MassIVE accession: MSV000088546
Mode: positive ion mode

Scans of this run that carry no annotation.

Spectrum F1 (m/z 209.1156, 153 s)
* 209.1151: 999
* 80.9480: 200
* 168.0768: 175
* 151.0391: 130
* 192.1026: 126
* 151.1122: 103
* 203.9386: 94
* 146.0303: 93
* 147.1175: 89
* 123.0807: 75
* 84.9599: 69
* 106.9256: 65
* 70.0656: 61
* 142.1432: 54
